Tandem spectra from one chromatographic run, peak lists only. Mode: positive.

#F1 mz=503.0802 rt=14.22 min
| mz | RA |
| :--- | :--- |
| 116.050 | 15 |
| 121.020 | 13 |
| 136.111 | 99 |
| 137.114 | 15 |
| 172.122 | 20 |
| 251.179 | 14 |
| 267.177 | 16 |
| 278.039 | 14 |
| 284.918 | 13 |
| 291.112 | 13 |
| 318.218 | 12 |
| 319.341 | 15 |
| 333.954 | 14 |
| 418.282 | 33 |
| 419.289 | 17 |
| 434.391 | 14 |
| 435.395 | 20 |
| 436.981 | 13 |
| 441.127 | 13 |
| 455.266 | 13 |
| 459.362 | 23 |
| 460.376 | 36 |
| 461.336 | 100 |
| 463.354 | 83 |
| 464.291 | 15 |
| 464.360 | 25 |
| 465.321 | 12 |
| 465.366 | 31 |
| 475.404 | 16 |
| 481.371 | 13 |
| 500.329 | 13 |
| 500.425 | 33 |
| 501.343 | 39 |
| 501.412 | 51 |
| 501.460 | 13 |
| 501.506 | 14 |

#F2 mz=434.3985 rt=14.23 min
| mz | RA |
| :--- | :--- |
| 95.081 | 9 |
| 123.115 | 7 |
| 130.162 | 9 |
| 136.114 | 10 |
| 141.083 | 8 |
| 167.992 | 23 |
| 168.998 | 9 |
| 172.106 | 9 |
| 173.084 | 7 |
| 174.120 | 9 |
| 177.068 | 8 |
| 189.139 | 7 |
| 201.184 | 9 |
| 226.954 | 9 |
| 277.158 | 8 |
| 290.101 | 8 |
| 295.940 | 10 |
| 307.203 | 7 |
| 312.328 | 8 |
| 338.190 | 8 |
| 368.382 | 18 |
| 375.814 | 7 |
| 380.233 | 7 |
| 383.363 | 7 |
| 390.368 | 29 |
| 391.374 | 46 |
| 392.378 | 12 |
| 404.321 | 8 |
| 407.332 | 10 |
| 414.328 | 9 |
| 431.338 | 10 |
| 431.400 | 8 |
| 432.173 | 9 |
| 432.241 | 8 |
| 432.359 | 37 |
| 434.397 | 100 |

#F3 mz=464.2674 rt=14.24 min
| mz | RA |
| :--- | :--- |
| 109.011 | 4 |
| 110.013 | 4 |
| 113.101 | 4 |
| 128.147 | 6 |
| 129.985 | 4 |
| 132.088 | 4 |
| 135.003 | 5 |
| 137.023 | 4 |
| 140.146 | 4 |
| 166.975 | 5 |
| 167.993 | 100 |
| 168.031 | 5 |
| 168.997 | 13 |
| 169.946 | 4 |
| 169.986 | 9 |
| 175.955 | 4 |
| 177.010 | 4 |
| 183.063 | 5 |
| 210.189 | 5 |
| 226.954 | 4 |
| 245.050 | 4 |
| 247.239 | 4 |
| 255.241 | 5 |
| 292.033 | 4 |
| 311.003 | 4 |
| 417.199 | 5 |
| 421.351 | 4 |
| 422.368 | 4 |
| 424.171 | 4 |
| 424.347 | 4 |
| 461.344 | 10 |
| 462.236 | 4 |
| 462.363 | 9 |
| 462.405 | 18 |
| 462.488 | 4 |
| 464.262 | 13 |

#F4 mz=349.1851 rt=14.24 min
| mz | RA |
| :--- | :--- |
| 216.924 | 5 |
| 240.063 | 5 |
| 240.970 | 7 |
| 288.919 | 6 |
| 308.257 | 5 |
| 344.422 | 5 |
| 347.127 | 5 |
| 347.177 | 8 |
| 347.273 | 7 |
| 349.184 | 100 |

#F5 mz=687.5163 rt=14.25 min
| mz | RA |
| :--- | :--- |
| 135.108 | 20 |
| 150.127 | 100 |
| 151.130 | 16 |
| 163.115 | 11 |
| 172.111 | 9 |
| 180.180 | 13 |
| 217.083 | 10 |
| 221.133 | 10 |
| 241.205 | 11 |
| 251.090 | 10 |
| 257.194 | 10 |
| 261.035 | 11 |
| 273.219 | 10 |
| 295.208 | 10 |
| 405.298 | 10 |
| 449.344 | 10 |
| 467.112 | 10 |
| 576.567 | 10 |
| 593.322 | 10 |
| 608.901 | 12 |
| 619.527 | 69 |
| 620.523 | 36 |
| 621.531 | 27 |
| 643.424 | 10 |
| 645.445 | 10 |
| 647.465 | 11 |
| 683.439 | 12 |
| 683.944 | 12 |
| 684.456 | 10 |
| 684.541 | 16 |
| 684.646 | 16 |
| 685.452 | 16 |
| 685.522 | 20 |
| 685.559 | 17 |
| 685.643 | 14 |
| 687.514 | 13 |

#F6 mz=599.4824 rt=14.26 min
| mz | RA |
| :--- | :--- |
| 131.081 | 3 |
| 136.114 | 3 |
| 150.128 | 27 |
| 164.148 | 3 |
| 168.000 | 3 |
| 172.112 | 5 |
| 173.081 | 4 |
| 181.990 | 4 |
| 217.200 | 3 |
| 236.062 | 3 |
| 253.150 | 3 |
| 282.277 | 4 |
| 295.108 | 4 |
| 311.298 | 3 |
| 312.327 | 4 |
| 324.203 | 3 |
| 328.950 | 4 |
| 369.184 | 5 |
| 390.165 | 3 |
| 485.821 | 3 |
| 493.556 | 4 |
| 555.448 | 6 |
| 557.469 | 3 |
| 558.264 | 5 |
| 558.536 | 3 |
| 559.493 | 5 |
| 562.380 | 4 |
| 579.419 | 4 |
| 584.411 | 3 |
| 596.470 | 4 |
| 596.525 | 4 |
| 596.609 | 8 |
| 597.311 | 3 |
| 597.463 | 35 |
| 597.615 | 5 |
| 599.477 | 100 |

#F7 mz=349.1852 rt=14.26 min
| mz | RA |
| :--- | :--- |
| 123.082 | 5 |
| 136.082 | 4 |
| 150.129 | 5 |
| 151.128 | 5 |
| 156.949 | 4 |
| 176.065 | 6 |
| 197.976 | 5 |
| 236.144 | 5 |
| 265.952 | 4 |
| 293.074 | 4 |
| 309.222 | 6 |
| 312.193 | 7 |
| 334.157 | 6 |
| 346.849 | 4 |
| 347.167 | 14 |
| 347.212 | 5 |
| 347.245 | 5 |
| 347.333 | 8 |
| 349.184 | 100 |

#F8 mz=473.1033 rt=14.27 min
| mz | RA |
| :--- | :--- |
| 116.053 | 16 |
| 120.982 | 9 |
| 123.113 | 10 |
| 135.011 | 11 |
| 163.056 | 9 |
| 163.993 | 9 |
| 167.995 | 14 |
| 172.114 | 35 |
| 174.114 | 12 |
| 200.950 | 24 |
| 265.957 | 13 |
| 268.040 | 9 |
| 270.980 | 15 |
| 288.040 | 12 |
| 310.308 | 13 |
| 317.338 | 9 |
| 321.235 | 10 |
| 336.935 | 15 |
| 398.170 | 11 |
| 420.409 | 9 |
| 431.329 | 16 |
| 432.330 | 11 |
| 433.338 | 39 |
| 434.194 | 10 |
| 435.364 | 12 |
| 451.227 | 11 |
| 452.359 | 9 |
| 470.345 | 10 |
| 470.379 | 19 |
| 470.476 | 30 |
| 471.105 | 100 |
| 471.248 | 16 |
| 471.334 | 23 |
| 471.369 | 39 |
| 471.472 | 15 |
| 473.103 | 73 |

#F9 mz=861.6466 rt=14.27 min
| mz | RA |
| :--- | :--- |
| 147.127 | 6 |
| 150.128 | 21 |
| 151.129 | 6 |
| 172.113 | 10 |
| 189.133 | 7 |
| 255.208 | 6 |
| 261.124 | 7 |
| 265.963 | 7 |
| 284.981 | 6 |
| 294.937 | 6 |
| 350.923 | 7 |
| 377.188 | 6 |
| 384.056 | 7 |
| 402.003 | 7 |
| 437.389 | 7 |
| 473.115 | 9 |
| 488.879 | 9 |
| 492.379 | 6 |
| 494.555 | 6 |
| 498.924 | 7 |
| 513.331 | 6 |
| 526.436 | 6 |
| 560.302 | 10 |
| 602.485 | 6 |
| 618.480 | 7 |
| 637.366 | 6 |
| 656.968 | 7 |
| 696.681 | 7 |
| 764.891 | 6 |
| 796.570 | 8 |
| 800.654 | 11 |
| 801.583 | 6 |
| 858.575 | 9 |
| 858.717 | 6 |
| 859.663 | 37 |
| 861.638 | 100 |

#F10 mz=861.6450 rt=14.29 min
| mz | RA |
| :--- | :--- |
| 134.104 | 11 |
| 136.110 | 10 |
| 150.126 | 15 |
| 151.129 | 19 |
| 155.060 | 8 |
| 217.097 | 9 |
| 226.951 | 8 |
| 261.132 | 7 |
| 314.844 | 9 |
| 350.263 | 7 |
| 353.201 | 8 |
| 478.189 | 8 |
| 492.455 | 8 |
| 509.385 | 8 |
| 578.356 | 8 |
| 607.488 | 9 |
| 622.551 | 8 |
| 654.441 | 7 |
| 677.521 | 8 |
| 728.486 | 8 |
| 739.633 | 8 |
| 746.369 | 7 |
| 801.596 | 11 |
| 801.675 | 7 |
| 804.042 | 7 |
| 822.470 | 15 |
| 850.454 | 8 |
| 857.697 | 10 |
| 858.091 | 8 |
| 858.705 | 11 |
| 858.808 | 8 |
| 859.066 | 19 |
| 859.576 | 13 |
| 859.664 | 17 |
| 860.103 | 8 |
| 861.641 | 100 |

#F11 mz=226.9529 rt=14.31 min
| mz | RA |
| :--- | :--- |
| 90.977 | 98 |
| 97.104 | 80 |
| 98.959 | 56 |
| 112.121 | 61 |
| 128.143 | 65 |
| 143.953 | 53 |
| 158.961 | 56 |
| 169.075 | 49 |
| 181.103 | 48 |
| 184.096 | 32 |
| 184.204 | 59 |
| 185.110 | 59 |
| 208.165 | 33 |
| 217.127 | 34 |
| 225.133 | 100 |
| 225.194 | 64 |

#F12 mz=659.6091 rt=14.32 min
| mz | RA |
| :--- | :--- |
| 119.083 | 9 |
| 138.125 | 9 |
| 149.097 | 9 |
| 150.128 | 100 |
| 151.131 | 16 |
| 164.140 | 9 |
| 172.114 | 17 |
| 173.084 | 9 |
| 195.125 | 9 |
| 206.009 | 9 |
| 217.103 | 9 |
| 305.207 | 8 |
| 307.192 | 8 |
| 359.217 | 14 |
| 371.173 | 9 |
| 373.195 | 10 |
| 399.243 | 9 |
| 471.107 | 20 |
| 473.105 | 18 |
| 475.095 | 10 |
| 553.436 | 9 |
| 588.529 | 8 |
| 590.544 | 14 |
| 590.959 | 8 |
| 615.473 | 18 |
| 617.456 | 13 |
| 617.541 | 11 |
| 618.481 | 10 |
| 630.418 | 9 |
| 656.457 | 10 |
| 656.605 | 22 |
| 657.395 | 18 |
| 657.507 | 30 |
| 657.602 | 23 |
| 659.612 | 47 |

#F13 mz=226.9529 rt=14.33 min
| mz | RA |
| :--- | :--- |
| 90.976 | 94 |
| 98.107 | 45 |
| 101.078 | 42 |
| 128.143 | 52 |
| 158.968 | 43 |
| 160.951 | 43 |
| 167.140 | 100 |
| 167.180 | 43 |
| 181.089 | 33 |
| 184.211 | 52 |
| 185.213 | 55 |
| 210.122 | 35 |
| 213.136 | 34 |

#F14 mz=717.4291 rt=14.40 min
| mz | RA |
| :--- | :--- |
| 130.151 | 7 |
| 136.111 | 8 |
| 150.127 | 67 |
| 151.133 | 10 |
| 193.157 | 13 |
| 194.156 | 11 |
| 222.161 | 8 |
| 226.951 | 11 |
| 228.155 | 8 |
| 231.198 | 8 |
| 301.136 | 8 |
| 347.335 | 8 |
| 353.227 | 8 |
| 359.184 | 8 |
| 385.149 | 8 |
| 392.275 | 8 |
| 413.294 | 8 |
| 433.315 | 9 |
| 442.215 | 10 |
| 446.409 | 8 |
| 446.876 | 9 |
| 469.917 | 8 |
| 497.278 | 100 |
| 498.284 | 25 |
| 503.406 | 8 |
| 512.998 | 7 |
| 575.543 | 15 |
| 654.456 | 8 |
| 676.366 | 8 |
| 687.504 | 7 |
| 692.648 | 8 |
| 713.643 | 10 |
| 714.603 | 9 |
| 715.483 | 8 |
| 715.617 | 11 |
| 717.429 | 83 |

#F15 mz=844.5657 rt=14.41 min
| mz | RA |
| :--- | :--- |
| 105.069 | 5 |
| 135.103 | 5 |
| 136.117 | 5 |
| 146.978 | 5 |
| 150.127 | 100 |
| 151.129 | 11 |
| 167.980 | 5 |
| 175.119 | 5 |
| 200.956 | 5 |
| 218.110 | 5 |
| 218.913 | 5 |
| 278.990 | 7 |
| 359.312 | 5 |
| 363.262 | 6 |
| 405.054 | 7 |
| 421.352 | 5 |
| 534.315 | 6 |
| 572.841 | 6 |
| 628.499 | 5 |
| 650.461 | 5 |
| 774.533 | 7 |
| 775.554 | 7 |
| 776.552 | 6 |
| 784.629 | 5 |
| 786.570 | 5 |
| 796.582 | 5 |
| 804.459 | 5 |
| 840.607 | 5 |
| 841.594 | 5 |
| 841.693 | 5 |
| 841.926 | 5 |
| 842.168 | 7 |
| 842.553 | 6 |
| 842.607 | 7 |
| 842.725 | 8 |
| 844.566 | 7 |

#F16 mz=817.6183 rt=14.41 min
| mz | RA |
| :--- | :--- |
| 122.095 | 9 |
| 135.000 | 12 |
| 136.112 | 9 |
| 150.128 | 35 |
| 172.111 | 11 |
| 216.927 | 9 |
| 217.105 | 32 |
| 218.113 | 11 |
| 221.130 | 11 |
| 226.952 | 23 |
| 242.285 | 9 |
| 270.972 | 9 |
| 278.265 | 11 |
| 305.190 | 9 |
| 327.231 | 10 |
| 359.195 | 8 |
| 385.204 | 8 |
| 392.393 | 11 |
| 396.845 | 9 |
| 405.366 | 12 |
| 409.294 | 10 |
| 430.911 | 9 |
| 486.375 | 11 |
| 487.174 | 9 |
| 492.537 | 8 |
| 495.348 | 11 |
| 511.363 | 12 |
| 518.829 | 10 |
| 571.294 | 10 |
| 637.436 | 9 |
| 777.027 | 13 |
| 802.507 | 10 |
| 814.559 | 12 |
| 814.687 | 10 |
| 815.072 | 10 |
| 817.616 | 100 |

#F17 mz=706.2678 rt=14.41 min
| mz | RA |
| :--- | :--- |
| 124.997 | 9 |
| 135.115 | 9 |
| 136.112 | 22 |
| 147.082 | 9 |
| 150.128 | 100 |
| 151.130 | 17 |
| 158.962 | 12 |
| 172.122 | 9 |
| 173.078 | 22 |
| 198.052 | 10 |
| 212.102 | 12 |
| 223.147 | 9 |
| 226.951 | 14 |
| 309.159 | 9 |
| 312.225 | 9 |
| 352.164 | 10 |
| 365.130 | 10 |
| 372.173 | 9 |
| 384.146 | 19 |
| 385.150 | 29 |
| 394.327 | 9 |
| 430.916 | 13 |
| 437.227 | 9 |
| 471.308 | 11 |
| 553.511 | 10 |
| 563.378 | 13 |
| 563.543 | 22 |
| 564.541 | 10 |
| 565.551 | 9 |
| 675.197 | 10 |
| 703.509 | 12 |
| 703.567 | 9 |
| 703.643 | 12 |
| 704.526 | 21 |
| 704.584 | 16 |
| 706.263 | 23 |

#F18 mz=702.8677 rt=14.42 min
| mz | RA |
| :--- | :--- |
| 111.122 | 6 |
| 135.103 | 7 |
| 143.089 | 6 |
| 149.131 | 7 |
| 150.127 | 100 |
| 151.132 | 14 |
| 158.963 | 19 |
| 172.111 | 13 |
| 179.998 | 8 |
| 189.161 | 8 |
| 217.102 | 9 |
| 226.953 | 11 |
| 323.279 | 7 |
| 367.335 | 7 |
| 430.914 | 17 |
| 459.104 | 7 |
| 487.275 | 6 |
| 498.817 | 8 |
| 498.920 | 13 |
| 523.864 | 9 |
| 563.536 | 15 |
| 564.536 | 15 |
| 633.563 | 6 |
| 644.435 | 6 |
| 655.531 | 6 |
| 663.391 | 7 |
| 687.552 | 8 |
| 697.123 | 6 |
| 699.422 | 11 |
| 699.552 | 7 |
| 699.911 | 7 |
| 699.977 | 6 |
| 700.410 | 9 |
| 700.455 | 10 |
| 700.604 | 9 |
| 700.668 | 8 |

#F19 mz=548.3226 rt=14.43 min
| mz | RA |
| :--- | :--- |
| 128.143 | 4 |
| 130.158 | 4 |
| 150.126 | 16 |
| 151.135 | 5 |
| 156.138 | 11 |
| 158.961 | 4 |
| 172.112 | 8 |
| 187.054 | 11 |
| 203.077 | 4 |
| 226.942 | 7 |
| 229.103 | 4 |
| 233.093 | 4 |
| 243.118 | 6 |
| 272.069 | 5 |
| 298.356 | 5 |
| 299.177 | 10 |
| 301.180 | 5 |
| 329.189 | 4 |
| 359.201 | 100 |
| 360.206 | 16 |
| 361.201 | 30 |
| 362.196 | 5 |
| 390.354 | 5 |
| 490.518 | 4 |
| 500.428 | 4 |
| 504.327 | 17 |
| 505.336 | 6 |
| 505.431 | 12 |
| 506.330 | 6 |
| 507.332 | 8 |
| 545.371 | 6 |
| 545.483 | 8 |
| 545.553 | 9 |
| 546.415 | 8 |
| 546.511 | 16 |
| 548.317 | 18 |

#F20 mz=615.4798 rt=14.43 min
| mz | RA |
| :--- | :--- |
| 116.054 | 8 |
| 150.127 | 71 |
| 151.132 | 10 |
| 152.117 | 8 |
| 165.075 | 8 |
| 200.170 | 9 |
| 210.128 | 8 |
| 216.078 | 9 |
| 254.063 | 7 |
| 270.977 | 8 |
| 272.976 | 8 |
| 304.155 | 8 |
| 310.179 | 9 |
| 312.325 | 71 |
| 321.179 | 8 |
| 329.211 | 8 |
| 353.085 | 10 |
| 359.209 | 8 |
| 360.200 | 9 |
| 413.068 | 8 |
| 492.433 | 8 |
| 511.394 | 8 |
| 544.461 | 9 |
| 557.545 | 8 |
| 571.466 | 10 |
| 573.051 | 8 |
| 577.401 | 11 |
| 578.382 | 7 |
| 598.482 | 12 |
| 612.460 | 15 |
| 612.528 | 12 |
| 613.343 | 7 |
| 613.458 | 100 |
| 613.521 | 27 |
| 613.538 | 17 |
| 615.479 | 76 |

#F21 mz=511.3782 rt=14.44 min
| mz | RA |
| :--- | :--- |
| 143.088 | 8 |
| 161.095 | 8 |
| 212.193 | 10 |
| 224.159 | 8 |
| 242.930 | 8 |
| 247.239 | 9 |
| 254.281 | 9 |
| 268.956 | 8 |
| 270.277 | 8 |
| 270.315 | 12 |
| 284.247 | 8 |
| 285.073 | 10 |
| 286.186 | 8 |
| 313.271 | 8 |
| 315.013 | 10 |
| 372.968 | 8 |
| 459.723 | 10 |
| 464.501 | 8 |
| 467.324 | 8 |
| 469.341 | 27 |
| 471.358 | 16 |
| 472.118 | 9 |
| 472.352 | 15 |
| 488.357 | 12 |
| 492.513 | 8 |
| 508.339 | 8 |
| 508.395 | 14 |
| 508.484 | 12 |
| 508.579 | 100 |
| 508.840 | 10 |
| 509.369 | 11 |
| 509.400 | 13 |
| 509.482 | 24 |
| 509.535 | 8 |
| 509.583 | 61 |
| 511.379 | 18 |

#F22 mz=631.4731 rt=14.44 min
| mz | RA |
| :--- | :--- |
| 135.101 | 15 |
| 136.114 | 9 |
| 150.127 | 100 |
| 151.129 | 42 |
| 158.966 | 22 |
| 205.096 | 11 |
| 226.953 | 25 |
| 235.133 | 8 |
| 254.117 | 9 |
| 256.069 | 9 |
| 273.183 | 9 |
| 278.196 | 9 |
| 281.155 | 13 |
| 318.232 | 9 |
| 362.931 | 15 |
| 398.261 | 10 |
| 399.235 | 9 |
| 430.909 | 10 |
| 458.333 | 8 |
| 464.493 | 8 |
| 492.420 | 10 |
| 493.390 | 9 |
| 571.508 | 14 |
| 587.444 | 9 |
| 589.248 | 11 |
| 589.529 | 13 |
| 590.245 | 13 |
| 591.300 | 10 |
| 593.474 | 14 |
| 597.419 | 9 |
| 613.457 | 11 |
| 628.443 | 9 |
| 628.579 | 12 |
| 629.459 | 55 |
| 629.576 | 20 |
| 631.468 | 86 |

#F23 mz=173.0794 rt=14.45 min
| mz | RA |
| :--- | :--- |
| 135.101 | 5 |
| 145.073 | 8 |
| 157.091 | 9 |
| 158.091 | 8 |
| 159.089 | 7 |
| 170.996 | 10 |
| 173.079 | 100 |

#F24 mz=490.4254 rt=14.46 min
| mz | RA |
| :--- | :--- |
| 125.075 | 10 |
| 136.019 | 13 |
| 159.116 | 11 |
| 172.119 | 16 |
| 175.085 | 11 |
| 177.049 | 16 |
| 195.060 | 30 |
| 204.131 | 10 |
| 216.921 | 26 |
| 218.918 | 19 |
| 226.951 | 25 |
| 267.011 | 9 |
| 294.934 | 10 |
| 302.107 | 14 |
| 352.899 | 11 |
| 353.897 | 9 |
| 421.360 | 16 |
| 425.390 | 9 |
| 443.328 | 10 |
| 446.355 | 9 |
| 447.360 | 45 |
| 448.356 | 14 |
| 449.385 | 16 |
| 450.066 | 11 |
| 451.280 | 9 |
| 456.353 | 9 |
| 461.389 | 9 |
| 463.402 | 10 |
| 465.377 | 12 |
| 466.353 | 11 |
| 474.414 | 10 |
| 487.372 | 10 |
| 487.413 | 10 |
| 488.338 | 13 |
| 488.418 | 16 |
| 490.424 | 100 |

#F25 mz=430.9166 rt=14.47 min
| mz | RA |
| :--- | :--- |
| 148.113 | 11 |
| 150.129 | 10 |
| 158.964 | 39 |
| 164.148 | 8 |
| 174.128 | 12 |
| 226.951 | 100 |
| 227.957 | 21 |
| 228.970 | 7 |
| 252.869 | 6 |
| 282.923 | 5 |
| 292.302 | 10 |
| 310.905 | 8 |
| 348.129 | 7 |
| 359.124 | 8 |
| 361.224 | 10 |
| 363.000 | 8 |
| 364.249 | 8 |
| 382.308 | 9 |
| 387.301 | 9 |
| 415.665 | 7 |
| 429.224 | 11 |
| 429.317 | 10 |

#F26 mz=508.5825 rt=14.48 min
| mz | RA |
| :--- | :--- |
| 122.097 | 5 |
| 135.000 | 9 |
| 135.101 | 5 |
| 147.118 | 4 |
| 149.128 | 5 |
| 172.111 | 4 |
| 175.058 | 4 |
| 175.124 | 6 |
| 189.975 | 6 |
| 198.128 | 5 |
| 199.188 | 5 |
| 200.942 | 5 |
| 206.893 | 5 |
| 226.951 | 5 |
| 230.261 | 4 |
| 240.230 | 5 |
| 249.265 | 5 |
| 287.156 | 7 |
| 309.983 | 5 |
| 319.256 | 4 |
| 322.314 | 4 |
| 355.089 | 5 |
| 371.171 | 4 |
| 404.293 | 5 |
| 451.313 | 5 |
| 464.995 | 5 |
| 466.375 | 6 |
| 467.401 | 7 |
| 469.355 | 8 |
| 472.760 | 5 |
| 505.428 | 8 |
| 506.381 | 6 |
| 506.473 | 19 |
| 508.582 | 100 |

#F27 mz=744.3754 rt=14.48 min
| mz | RA |
| :--- | :--- |
| 150.091 | 9 |
| 150.128 | 57 |
| 151.129 | 24 |
| 152.064 | 10 |
| 156.139 | 10 |
| 200.954 | 19 |
| 210.098 | 11 |
| 212.106 | 16 |
| 226.949 | 12 |
| 243.067 | 9 |
| 270.980 | 10 |
| 294.105 | 10 |
| 329.182 | 9 |
| 342.305 | 10 |
| 352.169 | 33 |
| 353.170 | 15 |
| 382.074 | 9 |
| 384.145 | 73 |
| 385.148 | 29 |
| 386.143 | 22 |
| 406.951 | 9 |
| 474.938 | 9 |
| 481.205 | 11 |
| 507.303 | 21 |
| 573.480 | 9 |
| 588.953 | 10 |
| 603.532 | 39 |
| 605.536 | 12 |
| 740.638 | 9 |
| 741.487 | 9 |
| 741.525 | 13 |
| 741.568 | 10 |
| 741.609 | 11 |
| 742.534 | 12 |
| 742.588 | 16 |
| 744.372 | 100 |

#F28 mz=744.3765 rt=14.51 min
| mz | RA |
| :--- | :--- |
| 97.101 | 11 |
| 135.007 | 11 |
| 135.104 | 11 |
| 136.111 | 10 |
| 150.127 | 100 |
| 151.128 | 11 |
| 156.133 | 12 |
| 158.966 | 10 |
| 172.112 | 18 |
| 173.079 | 11 |
| 210.085 | 21 |
| 212.107 | 23 |
| 230.098 | 18 |
| 270.974 | 11 |
| 275.154 | 13 |
| 336.929 | 23 |
| 352.172 | 15 |
| 384.148 | 78 |
| 385.148 | 26 |
| 421.348 | 12 |
| 472.901 | 16 |
| 476.298 | 13 |
| 497.334 | 11 |
| 501.306 | 11 |
| 535.319 | 13 |
| 555.302 | 12 |
| 603.531 | 25 |
| 604.536 | 21 |
| 610.883 | 13 |
| 645.365 | 11 |
| 740.522 | 14 |
| 741.535 | 15 |
| 742.580 | 11 |
| 742.654 | 15 |
| 742.711 | 11 |
| 744.369 | 67 |

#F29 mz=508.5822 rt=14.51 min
| mz | RA |
| :--- | :--- |
| 133.064 | 8 |
| 155.152 | 9 |
| 172.118 | 7 |
| 174.101 | 8 |
| 227.002 | 10 |
| 238.078 | 8 |
| 256.302 | 8 |
| 270.311 | 14 |
| 274.273 | 7 |
| 282.220 | 7 |
| 284.331 | 10 |
| 338.341 | 8 |
| 339.345 | 10 |
| 376.161 | 8 |
| 437.385 | 8 |
| 446.984 | 13 |
| 465.553 | 8 |
| 467.320 | 6 |
| 467.418 | 7 |
| 470.353 | 7 |
| 470.483 | 6 |
| 471.109 | 8 |
| 471.355 | 14 |
| 479.456 | 8 |
| 501.386 | 10 |
| 504.479 | 6 |
| 505.328 | 14 |
| 505.434 | 6 |
| 506.380 | 7 |
| 506.436 | 16 |
| 506.472 | 23 |
| 506.559 | 8 |
| 508.582 | 100 |

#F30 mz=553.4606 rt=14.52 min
| mz | RA |
| :--- | :--- |
| 57.067 | 4 |
| 116.050 | 4 |
| 121.099 | 4 |
| 158.966 | 7 |
| 172.117 | 5 |
| 187.112 | 4 |
| 195.992 | 4 |
| 211.146 | 4 |
| 226.954 | 4 |
| 251.183 | 5 |
| 267.296 | 4 |
| 282.335 | 4 |
| 284.910 | 4 |
| 298.350 | 12 |
| 299.352 | 4 |
| 338.342 | 4 |
| 352.895 | 4 |
| 384.355 | 4 |
| 461.493 | 4 |
| 488.874 | 5 |
| 495.284 | 5 |
| 511.370 | 4 |
| 512.398 | 4 |
| 513.407 | 4 |
| 534.534 | 4 |
| 550.300 | 4 |
| 550.631 | 52 |
| 550.723 | 6 |
| 551.214 | 4 |
| 551.337 | 5 |
| 551.407 | 4 |
| 551.436 | 11 |
| 551.539 | 9 |
| 551.633 | 29 |
| 551.718 | 4 |
| 553.461 | 100 |

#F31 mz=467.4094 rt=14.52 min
| mz | RA |
| :--- | :--- |
| 116.052 | 3 |
| 135.002 | 6 |
| 167.010 | 4 |
| 173.006 | 4 |
| 189.072 | 3 |
| 226.949 | 6 |
| 265.965 | 10 |
| 269.059 | 3 |
| 269.245 | 3 |
| 280.033 | 4 |
| 328.202 | 3 |
| 332.075 | 3 |
| 354.869 | 2 |
| 362.919 | 3 |
| 388.969 | 2 |
| 400.909 | 3 |
| 400.989 | 2 |
| 401.140 | 3 |
| 421.359 | 3 |
| 423.387 | 3 |
| 424.357 | 3 |
| 425.249 | 2 |
| 433.306 | 2 |
| 440.406 | 2 |
| 464.412 | 3 |
| 464.492 | 2 |
| 465.105 | 2 |
| 465.352 | 3 |
| 467.409 | 100 |

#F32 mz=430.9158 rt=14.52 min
| mz | RA |
| :--- | :--- |
| 132.084 | 10 |
| 133.085 | 10 |
| 148.112 | 17 |
| 150.126 | 7 |
| 158.963 | 24 |
| 166.126 | 14 |
| 178.178 | 9 |
| 207.114 | 7 |
| 226.950 | 100 |
| 227.006 | 10 |
| 227.955 | 7 |
| 228.962 | 6 |
| 267.065 | 9 |
| 294.948 | 10 |
| 297.279 | 6 |
| 311.302 | 4 |
| 346.162 | 6 |
| 362.935 | 11 |
| 374.289 | 6 |
| 389.264 | 7 |
| 391.367 | 9 |
| 416.333 | 5 |
| 428.328 | 7 |
| 428.406 | 7 |
| 429.355 | 10 |

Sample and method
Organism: Fusobacterium nucleatum
Mass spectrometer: maXis
Preparation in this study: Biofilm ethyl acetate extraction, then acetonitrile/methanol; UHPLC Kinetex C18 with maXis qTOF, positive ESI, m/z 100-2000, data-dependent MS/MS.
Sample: material: biofilm extract
Dataset: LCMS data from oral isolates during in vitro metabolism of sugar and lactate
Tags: oral bacteria
